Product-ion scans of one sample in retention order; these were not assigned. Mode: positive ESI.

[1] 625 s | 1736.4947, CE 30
mass/charge,relative abundance
906.7624,45
905.7576,37
880.7430,100
879.7410,96
854.7238,20
853.7227,21
623.5013,9
601.5233,4
597.4835,10
304.1986,11
109.1012,5
95.0855,5
83.0854,4
81.0699,6

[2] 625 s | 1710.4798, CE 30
mass/charge,relative abundance
1246.5659,9
905.7504,14
880.7402,75
879.7412,100
854.7156,42
853.7216,47
711.0532,10
613.7628,8
304.1964,19
283.5140,7
154.2634,8
100.4910,8
84.4118,7

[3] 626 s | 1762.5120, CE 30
mass/charge,relative abundance
931.7587,5
906.7614,100
906.5764,5
905.7539,81
880.7431,71
879.7419,64
549.8715,6
525.5363,5
510.0979,4
360.9082,4
304.1921,10
162.2756,5
150.5298,4
114.8208,4

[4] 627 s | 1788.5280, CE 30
mass/charge,relative abundance
1703.0914,5
1568.3265,5
1542.0442,5
932.7711,26
931.7630,30
906.7600,97
905.7568,100
880.7429,10
879.7369,7
623.4927,7
601.5164,6
423.2324,5
304.2124,23
123.1169,6

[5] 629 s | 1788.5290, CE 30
mass/charge,relative abundance
932.7792,47
931.7642,42
907.4777,6
906.7608,95
906.5765,5
905.7537,100
880.7380,22
879.7366,27
460.2316,6
380.1931,5
304.2009,40
199.6575,5
155.3179,6
81.0402,6

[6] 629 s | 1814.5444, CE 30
mass/charge,relative abundance
1601.5994,6
1280.0454,6
932.7770,100
932.5902,6
931.7761,85
906.7548,71
905.7567,75
453.6606,6
377.6839,6
309.4093,6
304.2056,24
128.8700,5
121.4021,5

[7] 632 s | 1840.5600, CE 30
mass/charge,relative abundance
1643.9751,7
991.8090,7
958.8013,39
957.7834,36
932.7746,100
931.7690,94
906.7501,22
905.7499,22
900.1581,6
714.0909,12
675.5315,7
304.2051,37
253.0737,7
144.9527,6

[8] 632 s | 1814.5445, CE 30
mass/charge,relative abundance
958.7784,27
957.7796,21
932.7767,100
931.7726,96
906.7545,72
905.7606,80
880.7422,8
879.7413,6
437.2403,5
304.1953,19
169.2993,5
152.6252,5
142.3745,5
123.6717,5

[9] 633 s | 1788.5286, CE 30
mass/charge,relative abundance
1680.8320,8
932.7719,75
931.7803,64
906.7620,97
905.7538,100
880.7345,33
879.7271,35
711.0099,10
599.5028,9
577.5070,8
410.6858,10
304.2222,34
304.1840,9
182.5242,8

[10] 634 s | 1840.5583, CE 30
mass/charge,relative abundance
958.7896,64
958.5955,4
957.7870,48
932.7758,100
931.7750,93
931.5870,3
906.7581,32
905.7588,33
714.0443,4
676.5382,4
675.5288,6
649.5121,4
304.2226,18
226.1058,4

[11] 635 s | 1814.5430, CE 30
mass/charge,relative abundance
958.7919,26
957.7800,15
932.7756,100
931.7708,100
906.7596,76
905.7571,74
880.7582,5
879.7448,6
714.1575,5
650.5187,10
649.5140,12
627.5452,4
304.2001,16
93.0696,4

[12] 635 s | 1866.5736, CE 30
mass/charge,relative abundance
984.8067,6
983.8027,8
958.7950,86
957.7892,100
932.7736,67
931.7699,59
855.6480,5
649.5127,5
304.1949,18
260.9752,5
251.8376,5
220.2766,5
216.3901,6
185.1157,6

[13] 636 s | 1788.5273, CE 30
mass/charge,relative abundance
1570.6443,7
1093.4520,6
932.7807,40
931.7738,34
906.7607,100
905.7570,95
880.7378,29
879.7368,26
831.1230,7
710.9822,8
623.5010,7
447.9464,5
442.6333,6
304.2288,12

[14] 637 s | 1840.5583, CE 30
mass/charge,relative abundance
1738.9021,4
958.7886,38
957.7845,36
932.7748,100
931.7753,87
906.7591,21
905.7523,19
649.5156,6
390.1013,4
342.1198,4
339.2925,4
304.2139,22
299.3521,4
109.1007,4

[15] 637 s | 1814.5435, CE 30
mass/charge,relative abundance
1672.0531,5
1390.4899,5
958.7921,7
957.7832,8
932.7731,100
932.5823,8
931.7703,90
906.7604,80
905.7618,79
879.7354,6
714.1752,9
649.5192,6
304.2199,29
95.0854,5

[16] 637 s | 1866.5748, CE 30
mass/charge,relative abundance
984.7892,25
983.7949,15
958.7855,94
957.7857,100
939.5253,12
932.7758,84
931.7626,69
711.0070,11
364.2685,11
304.2172,45
265.8994,11
159.1146,11
135.2261,13
127.8764,13

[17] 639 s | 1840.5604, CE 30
mass/charge,relative abundance
1469.4783,4
1042.7897,4
958.7841,18
957.7857,16
932.7739,100
931.7716,84
906.7641,11
905.7501,15
649.5154,6
304.2268,8
174.2444,4
103.6373,5
92.2578,4
85.1017,5

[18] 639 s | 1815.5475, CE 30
mass/charge,relative abundance
1144.9904,7
932.7729,76
931.7702,100
906.7612,68
905.7598,78
851.7993,8
649.5143,11
610.9270,6
304.2024,33
88.3710,7
78.9966,6

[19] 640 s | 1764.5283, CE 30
mass/charge,relative abundance
958.7831,22
957.7782,19
932.7766,99
931.7709,100
906.7618,24
905.7507,16
882.7362,4
881.7513,6
856.7404,20
855.7338,17
714.0791,4
339.7267,4
304.2165,24
74.5617,4

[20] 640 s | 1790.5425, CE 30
mass/charge,relative abundance
958.7778,64
957.7832,45
932.7777,99
931.7695,100
882.7587,25
881.7534,39
711.0491,9
649.7699,7
627.5167,8
334.8345,8
304.2216,24
304.1883,9
225.5126,7

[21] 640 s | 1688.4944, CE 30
mass/charge,relative abundance
882.7565,37
881.7554,41
856.7435,94
855.7404,100
830.7264,9
829.7292,13
713.9614,3
599.5001,10
577.5162,7
551.5021,6
304.2113,12
95.0853,6
85.1012,7
83.0856,4

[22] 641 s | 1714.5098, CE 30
mass/charge,relative abundance
908.7656,7
907.7702,9
882.7594,100
881.7554,90
856.7449,61
855.7410,65
625.5157,6
600.5023,7
599.5001,11
578.5186,4
577.5164,12
304.2243,4
304.1860,3
95.0856,7

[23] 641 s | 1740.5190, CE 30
mass/charge,relative abundance
933.7823,7
932.7728,12
931.7704,5
907.7702,43
906.7548,10
905.7497,5
881.7568,100
855.7401,22
625.5145,6
603.5330,5
599.5075,8
577.5187,7
304.1975,6
95.0853,2

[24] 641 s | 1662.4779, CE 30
mass/charge,relative abundance
968.5507,5
856.7459,100
855.7411,96
830.7275,44
829.7239,59
713.9477,8
599.4990,8
594.2404,5
577.5190,6
573.4825,10
551.5009,10
304.2321,9
304.1924,12
95.0854,5

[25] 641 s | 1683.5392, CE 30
mass/charge,relative abundance
589.1028,7
578.5208,42
577.5184,100
552.5072,32
551.5038,58
351.0133,7
304.2361,11
304.1976,35
258.1547,7
95.0853,25
85.1010,7
83.0856,14
81.0700,24
71.0856,7

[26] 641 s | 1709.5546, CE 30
mass/charge,relative abundance
604.5319,16
603.5330,36
578.5209,51
577.5198,100
552.5101,8
551.5034,24
304.2196,18
265.2525,7
109.1011,14
95.0856,24
85.1011,9
83.0856,14
81.0699,16
71.0858,7

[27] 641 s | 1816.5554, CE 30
mass/charge,relative abundance
984.8024,41
983.8029,42
958.7917,88
957.7928,100
932.7700,60
931.7565,70
908.7708,21
907.7755,21
881.7440,23
714.0464,23
395.6454,12
304.2180,70
166.2733,13
105.3121,14

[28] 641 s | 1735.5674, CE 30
mass/charge,relative abundance
604.5406,41
603.5336,96
578.5203,53
577.5177,100
552.5007,6
551.5024,8
304.2241,25
304.1817,7
121.1011,8
109.1011,9
95.0856,32
83.0855,16
81.0698,26
71.0855,7

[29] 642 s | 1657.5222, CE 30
mass/charge,relative abundance
906.5110,25
577.5124,44
552.5087,44
551.4999,100
539.7352,23
304.2170,91
126.5538,26
95.0855,29
81.0699,35

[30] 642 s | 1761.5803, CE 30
mass/charge,relative abundance
1570.0698,3
711.0637,4
603.5341,100
579.5214,4
577.5181,53
304.1938,10
265.2513,6
121.1008,6
109.1008,6
97.1013,6
95.0855,15
83.0855,11
81.0698,12
71.0854,4

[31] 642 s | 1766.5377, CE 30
mass/charge,relative abundance
933.7668,6
932.7679,6
908.7758,98
907.7726,100
882.7600,73
881.7565,78
626.5161,7
625.5173,19
604.5319,6
603.5367,11
599.4969,7
577.5164,7
95.0853,7
81.0696,7

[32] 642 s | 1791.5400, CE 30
mass/charge,relative abundance
958.7850,27
957.7803,20
932.7760,98
931.7707,100
882.7624,38
881.7602,30
714.0429,7
649.5127,6
645.4778,5
355.4634,4
304.2255,21
95.0856,4
94.4115,4
81.0700,4

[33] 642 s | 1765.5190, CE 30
mass/charge,relative abundance
933.1068,7
932.7755,100
931.7726,84
906.7556,10
905.7543,8
856.7435,9
855.7413,22
778.6884,7
713.9425,10
605.5403,12
604.5339,13
603.5287,9
578.5213,7
304.2216,28

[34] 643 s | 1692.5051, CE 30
mass/charge,relative abundance
1570.2733,18
1305.2716,14
884.7642,20
883.7447,18
859.7527,15
858.7422,68
857.7483,100
856.7378,65
710.9962,25
678.3783,15
304.2199,52
101.3056,12
94.1432,14
72.0122,13

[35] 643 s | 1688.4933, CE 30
mass/charge,relative abundance
882.7585,33
881.7582,31
856.7438,97
855.7409,100
830.7338,11
829.7207,12
600.5036,6
599.5018,12
578.5213,6
577.5181,11
573.4855,8
551.5028,6
95.0857,8
71.0857,7

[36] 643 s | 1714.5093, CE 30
mass/charge,relative abundance
908.7761,7
907.7673,7
882.7598,100
881.7564,96
856.7440,66
855.7413,63
625.5145,5
600.5043,8
599.5012,13
578.5245,5
577.5183,10
98.0801,4
95.0846,8
81.0699,5

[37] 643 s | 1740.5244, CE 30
mass/charge,relative abundance
908.7747,39
907.7717,36
882.7589,98
881.7560,100
856.7430,18
855.7389,19
626.5184,4
625.5172,8
603.5332,5
600.5046,5
599.4995,9
578.5220,4
577.5182,7
95.0851,5

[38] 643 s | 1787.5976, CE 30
mass/charge,relative abundance
1779.6271,4
1324.3491,4
1236.5955,4
1033.2913,4
604.5388,51
603.5341,100
304.1918,7
176.2785,3
111.1167,4
109.1011,4
95.0855,18
93.0581,3
83.0856,7
81.0698,8

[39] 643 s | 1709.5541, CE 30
mass/charge,relative abundance
604.5367,17
603.5338,31
578.5219,57
577.5184,100
552.5073,15
551.5031,27
121.1010,7
109.1013,12
97.1012,8
95.0855,17
85.1012,8
83.0855,13
81.0699,16
71.0857,9

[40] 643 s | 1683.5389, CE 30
mass/charge,relative abundance
603.5303,11
578.5221,49
577.5187,100
552.5087,29
551.5027,67
304.2239,17
123.1171,5
109.1012,12
97.1010,5
95.0856,22
85.1012,6
83.0855,6
81.0699,18
71.0856,15

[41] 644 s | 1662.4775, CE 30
mass/charge,relative abundance
953.0018,7
856.7425,100
855.7435,83
830.7289,52
829.7250,51
711.0527,12
617.7416,7
599.5019,8
573.4869,8
551.5027,9
304.1993,24
223.5216,7
130.1955,7
71.1103,7

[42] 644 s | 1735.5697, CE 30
mass/charge,relative abundance
604.5386,39
603.5344,74
578.5224,49
577.5186,100
551.5009,10
265.2524,11
135.1159,8
121.1009,11
109.1011,16
97.1013,12
95.0855,27
85.1012,8
83.0855,18
81.0700,21

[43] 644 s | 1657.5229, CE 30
mass/charge,relative abundance
1201.6235,32
986.3914,31
710.9770,47
551.5043,35
304.2358,61
304.1992,100
197.7208,32
156.0683,31
110.2652,27

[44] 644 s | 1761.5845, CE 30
mass/charge,relative abundance
604.5370,52
603.5338,100
578.5223,25
577.5186,45
265.2534,10
135.1171,12
121.1011,9
111.1166,7
109.1012,14
97.1013,11
95.0856,22
93.0699,5
83.0856,19
81.0699,19

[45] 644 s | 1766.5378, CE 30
mass/charge,relative abundance
908.7751,100
907.7722,96
882.7596,67
881.7563,73
626.5208,7
625.5175,16
604.5385,6
603.5336,12
599.5003,7
577.5180,6
109.1011,4
95.0855,8
83.0855,5
81.0699,6

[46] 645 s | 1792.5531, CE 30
mass/charge,relative abundance
934.7971,11
933.7834,9
908.7755,100
907.7716,98
881.7406,3
626.5174,5
625.5166,11
604.5355,3
603.5343,8
304.2047,4
100.9708,3
100.8592,3
95.0853,4
83.0855,3

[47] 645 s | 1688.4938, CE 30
mass/charge,relative abundance
882.7610,30
881.7503,23
856.7430,100
855.7402,96
830.7231,8
829.7225,9
599.4973,8
577.5192,5
573.4827,9
551.5021,7
304.2055,13
95.1904,4
95.0848,5
81.0697,3

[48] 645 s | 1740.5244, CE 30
mass/charge,relative abundance
908.7746,39
907.7713,37
882.7593,97
881.7560,100
856.7442,18
855.7401,21
625.5165,7
603.5333,5
600.5057,4
599.5005,9
577.5187,6
97.9686,4
95.0850,6
81.0699,5

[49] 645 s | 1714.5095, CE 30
mass/charge,relative abundance
908.7725,6
907.7708,7
882.7594,100
881.7561,93
856.7443,66
855.7404,67
625.5182,5
600.5085,8
599.5011,14
578.5181,4
577.5201,10
95.0845,9
83.0854,4
81.0697,4

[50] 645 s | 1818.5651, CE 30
mass/charge,relative abundance
1713.0087,6
959.7828,7
958.7878,8
933.7886,100
907.7733,58
720.5638,6
629.5403,6
625.5167,7
603.5277,6
486.8318,6
304.2305,9
304.1943,11
182.6532,6
163.8329,6

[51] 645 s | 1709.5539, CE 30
mass/charge,relative abundance
604.5388,19
603.5367,31
578.5222,55
577.5192,100
552.5055,13
551.5040,29
304.2125,12
109.1014,13
97.1012,10
95.0856,21
85.1010,9
83.0855,15
81.0700,16
71.0857,10

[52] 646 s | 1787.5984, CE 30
mass/charge,relative abundance
629.5469,10
604.5371,48
603.5346,100
601.5193,4
577.5172,8
304.2129,9
265.2531,10
135.1165,3
121.1012,7
109.1019,6
97.1011,6
95.0857,9
83.0857,3
81.0700,9

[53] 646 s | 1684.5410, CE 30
mass/charge,relative abundance
1387.7854,22
1356.0216,26
1197.2043,23
1078.9833,25
711.0107,22
578.5208,20
577.5143,100
551.4987,42
304.2282,42
304.1910,37
230.1681,19
210.6272,19
101.1205,25
98.3137,19

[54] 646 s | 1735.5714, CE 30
mass/charge,relative abundance
604.5378,39
603.5344,71
578.5231,45
577.5187,100
551.5015,8
265.2518,9
135.1165,8
121.1014,10
109.1012,12
97.1012,10
95.0856,27
83.0856,16
81.0698,20
71.0855,10

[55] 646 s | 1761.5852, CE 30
mass/charge,relative abundance
604.5373,53
603.5341,100
601.5141,6
578.5222,25
577.5193,50
304.2098,9
265.2530,10
135.1166,7
121.1010,7
109.1008,8
97.1013,10
95.0857,16
83.0856,13
81.0698,17

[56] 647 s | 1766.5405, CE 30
mass/charge,relative abundance
934.7884,5
933.7908,4
908.7756,100
907.7719,99
882.7597,67
881.7563,75
626.5190,8
625.5164,14
604.5367,5
603.5338,10
599.4995,7
577.5193,5
100.8592,4
95.0854,5

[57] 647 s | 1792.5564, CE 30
mass/charge,relative abundance
934.7897,13
933.7856,15
908.7750,92
907.7714,100
882.7618,7
881.7566,7
626.5215,6
625.5150,10
604.5386,4
603.5327,7
109.1010,4
100.8591,4
95.0854,6
81.0698,6

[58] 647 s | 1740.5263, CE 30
mass/charge,relative abundance
908.7756,42
907.7707,41
882.7590,95
881.7558,100
856.7430,19
855.7427,20
626.5176,6
625.5131,8
603.5353,5
600.5049,6
599.4990,10
577.5191,6
304.2010,6
95.0855,5

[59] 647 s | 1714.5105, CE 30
mass/charge,relative abundance
1144.4106,5
907.7436,5
882.7625,97
881.7576,100
856.7455,63
855.7419,62
599.5057,7
509.5272,5
363.7891,5
304.1955,24
204.2095,5
188.2337,5
154.7845,5
154.0201,5

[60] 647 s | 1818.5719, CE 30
mass/charge,relative abundance
960.8018,6
934.7910,100
933.7864,88
908.7776,60
907.7706,59
710.9620,3
651.5279,6
625.5110,11
304.2158,13
143.4381,3
121.1013,4
109.1013,4
95.0855,4
81.0698,4

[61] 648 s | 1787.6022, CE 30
mass/charge,relative abundance
1033.9021,10
664.0292,11
629.5482,14
604.5336,31
603.5313,100
602.5208,10
601.5175,10
304.2275,24
121.1015,11
109.1010,14
97.1012,11
95.0853,29
83.0855,16
81.0700,14

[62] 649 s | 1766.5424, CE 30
mass/charge,relative abundance
934.7861,10
933.7796,10
908.7766,100
907.7734,92
882.7620,62
882.5867,3
881.7576,62
626.5268,3
625.5163,11
603.5380,6
304.1935,9
109.1010,3
95.0855,4
81.0695,6

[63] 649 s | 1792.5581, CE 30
mass/charge,relative abundance
934.7934,33
933.7853,31
908.7759,97
907.7715,100
882.7511,18
881.7542,14
711.0258,3
626.5132,3
625.5158,9
304.1931,3
109.1012,3
100.9714,3
95.0854,6
81.0696,4

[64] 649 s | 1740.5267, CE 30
mass/charge,relative abundance
1600.1829,8
1414.0924,7
908.7721,66
907.7651,63
882.7615,92
881.7538,100
856.7418,12
855.7382,21
713.9920,7
602.9014,6
304.1941,30
174.9902,6
145.6711,6
115.0005,6

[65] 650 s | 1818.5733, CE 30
mass/charge,relative abundance
960.7928,7
959.7952,16
934.7916,100
933.7866,88
908.7750,66
907.7726,71
881.7531,4
710.9556,4
651.5306,6
626.5098,4
625.5024,4
304.2019,18
111.9724,4
81.0696,5

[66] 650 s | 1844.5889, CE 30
mass/charge,relative abundance
1572.3386,9
1377.9906,10
960.7999,38
959.7955,46
934.7908,99
933.7874,100
907.7609,11
688.2965,11
629.5403,10
304.1964,45
213.1444,9
179.2504,9
105.8395,9
86.5360,9

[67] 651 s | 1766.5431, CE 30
mass/charge,relative abundance
1679.2188,10
934.7891,53
933.7863,31
908.7709,100
907.7719,96
882.7595,58
881.7584,47
742.4758,8
453.9548,6
375.8757,7
307.0034,7
138.3892,6
81.8650,6
74.4912,6

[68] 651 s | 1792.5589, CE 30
mass/charge,relative abundance
960.7910,6
959.8087,9
934.7892,100
933.7899,82
908.7745,98
907.7704,82
882.7556,41
881.7534,37
711.0287,9
656.5878,6
304.2097,36
296.4973,6
116.4029,6
95.0856,9

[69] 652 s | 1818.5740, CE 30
mass/charge,relative abundance
960.7978,20
959.7946,24
934.7894,98
933.7869,100
908.7747,76
907.7721,87
714.0999,6
652.5447,4
651.5274,7
625.5175,4
304.1930,16
265.8270,4
95.0851,7
70.4448,4

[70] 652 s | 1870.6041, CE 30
mass/charge,relative abundance
1603.9565,4
1571.3933,4
1033.6704,3
960.8043,100
960.6040,6
959.8036,89
934.7917,73
933.7889,73
677.5502,5
668.2855,3
655.5519,4
304.1945,11
220.9311,4
145.7349,3

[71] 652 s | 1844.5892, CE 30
mass/charge,relative abundance
1716.0775,3
960.8044,32
959.7999,27
934.7904,100
933.7866,93
908.7741,16
907.7794,16
711.0345,3
677.5424,9
652.5321,5
651.5264,9
599.5013,3
304.2090,12
95.0855,4

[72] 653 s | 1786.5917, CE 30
mass/charge,relative abundance
1574.5360,6
934.7866,100
933.7856,93
875.7864,23
874.7810,12
721.9358,6
714.1685,9
603.3146,5
304.2089,39
187.0385,6
160.3982,5
160.2029,5
113.1462,5
79.9303,5

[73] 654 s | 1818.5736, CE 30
mass/charge,relative abundance
960.7940,14
959.7824,27
934.7929,100
933.7876,80
908.7707,58
907.7756,61
651.5220,8
634.0946,7
523.5672,8
318.1458,8
304.2062,33
243.8857,8
126.7801,7
107.6685,7

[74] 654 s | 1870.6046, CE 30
mass/charge,relative abundance
960.8053,100
959.8035,89
934.7918,73
933.7869,78
714.1713,5
678.5532,5
677.5461,14
656.5704,4
304.2316,7
304.1895,11
135.1166,4
109.1011,4
83.0855,4
81.0700,4

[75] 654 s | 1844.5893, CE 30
mass/charge,relative abundance
960.8105,29
959.8174,32
934.7927,92
933.7875,100
908.7692,16
907.7667,16
651.5369,3
513.7480,4
512.9948,4
505.9631,3
456.5151,4
397.0642,4
304.2182,15
95.0855,5

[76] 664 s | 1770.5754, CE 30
mass/charge,relative abundance
936.7980,21
935.7977,24
910.7905,96
909.7858,100
884.7766,64
883.7732,55
713.9570,7
605.5493,15
304.2336,8
304.1942,15
271.9624,4
95.0858,7
81.0697,6
71.0856,5

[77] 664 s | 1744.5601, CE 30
mass/charge,relative abundance
1459.5374,3
910.7905,52
909.7894,56
884.7745,96
883.7729,100
858.7560,15
857.7616,18
714.0565,5
579.5304,5
304.2182,15
109.1011,4
95.0855,11
81.0699,4
71.0854,4

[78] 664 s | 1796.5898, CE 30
mass/charge,relative abundance
936.8018,46
935.8060,49
910.7921,90
910.6022,4
909.7874,100
884.7755,22
883.7632,19
653.5417,4
627.5238,3
605.5426,4
304.2281,6
304.1878,4
95.0853,11
81.0691,3

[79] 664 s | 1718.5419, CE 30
mass/charge,relative abundance
884.7763,99
883.7715,100
858.7606,54
857.7554,49
810.4486,3
714.0505,4
601.5144,6
599.4940,5
580.5421,3
579.5336,6
551.5009,3
304.2064,18
85.1011,4
71.0853,5

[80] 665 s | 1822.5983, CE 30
mass/charge,relative abundance
1415.6169,3
961.8055,3
960.8040,4
935.8037,100
934.7895,10
933.7988,3
911.7949,3
909.7861,67
714.0436,6
653.5437,4
631.5714,4
304.2031,17
275.4685,3
81.0698,4

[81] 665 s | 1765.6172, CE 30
mass/charge,relative abundance
632.5684,10
631.5609,29
606.5526,50
605.5511,100
604.5335,18
603.5329,32
580.5369,10
579.5356,38
578.5211,25
577.5165,51
304.2120,29
109.1010,17
95.0858,31
81.0698,26

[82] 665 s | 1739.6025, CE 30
mass/charge,relative abundance
606.5544,54
605.5508,100
603.5275,10
580.5418,40
579.5338,95
578.5219,33
577.5193,81
551.5042,22
109.1011,24
95.0856,47
85.1012,22
83.0853,27
81.0699,40
71.0855,26

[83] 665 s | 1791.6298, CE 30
mass/charge,relative abundance
632.5745,31
631.5690,48
606.5527,50
605.5511,100
604.5358,24
603.5322,56
579.5331,8
578.5204,14
577.5161,34
304.2142,26
109.1013,15
95.0856,26
83.0854,21
81.0697,16

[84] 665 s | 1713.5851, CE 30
mass/charge,relative abundance
606.5497,14
605.5507,49
580.5382,54
579.5348,100
578.5250,26
577.5167,39
552.5041,25
551.5005,34
304.2295,26
304.1870,14
97.1015,12
95.0853,36
85.1011,24
71.0856,13

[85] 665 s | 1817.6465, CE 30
mass/charge,relative abundance
632.5681,39
631.5671,100
606.5510,36
605.5497,54
604.5390,19
603.5314,75
304.2331,16
304.1928,22
265.2524,14
109.1008,19
97.1010,30
95.0854,45
83.0853,31
81.0699,37

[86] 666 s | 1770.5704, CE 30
mass/charge,relative abundance
936.8120,8
935.8038,10
910.7903,100
909.7870,99
884.7745,64
883.7720,70
628.5380,5
627.5317,12
605.5515,7
599.4984,4
304.2058,4
95.0853,7
83.0854,4
81.0699,5

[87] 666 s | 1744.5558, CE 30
mass/charge,relative abundance
910.7908,42
909.7884,36
884.7752,95
883.7721,100
858.7578,14
857.7565,14
627.5350,6
605.5511,5
601.5153,5
599.4990,6
579.5341,6
95.0857,7
83.0856,5
81.0700,5

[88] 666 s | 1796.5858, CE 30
mass/charge,relative abundance
936.8072,34
935.8034,34
910.7904,100
909.7873,96
884.7739,16
883.7717,17
628.5361,4
627.5338,8
625.5192,5
605.5522,5
603.5363,4
95.0858,5
83.0854,4
81.0699,5

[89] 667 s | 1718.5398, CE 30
mass/charge,relative abundance
884.7756,100
883.7719,99
858.7619,50
857.7553,53
711.0674,3
602.5242,3
601.5138,9
599.5007,3
580.5394,4
579.5338,11
577.5172,4
573.4862,3
304.1930,6
85.1012,3

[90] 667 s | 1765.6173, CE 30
mass/charge,relative abundance
606.5533,50
605.5504,100
604.5377,20
603.5347,37
580.5353,16
579.5349,36
578.5204,17
577.5194,48
109.1011,20
97.1013,16
95.0855,30
83.0856,17
81.0700,23
71.0856,14

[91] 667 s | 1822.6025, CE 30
mass/charge,relative abundance
962.8031,5
961.8206,11
936.8063,100
935.8031,99
910.7923,63
909.7870,71
653.5438,9
631.5651,5
625.5141,9
304.2296,5
304.1907,5
109.1012,4
95.0857,9
81.0697,5

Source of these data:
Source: Homo sapiens
MS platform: Thermo Q Exactive HF hybrid Orbitrap
Method: reversed phase C18, positive mode
Material: iPSC-derived cardiomyocytes
Treatment: fatty acid supplementation
Mass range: highmz
Genotype: HADHA mutant
Time: 6 days
Title: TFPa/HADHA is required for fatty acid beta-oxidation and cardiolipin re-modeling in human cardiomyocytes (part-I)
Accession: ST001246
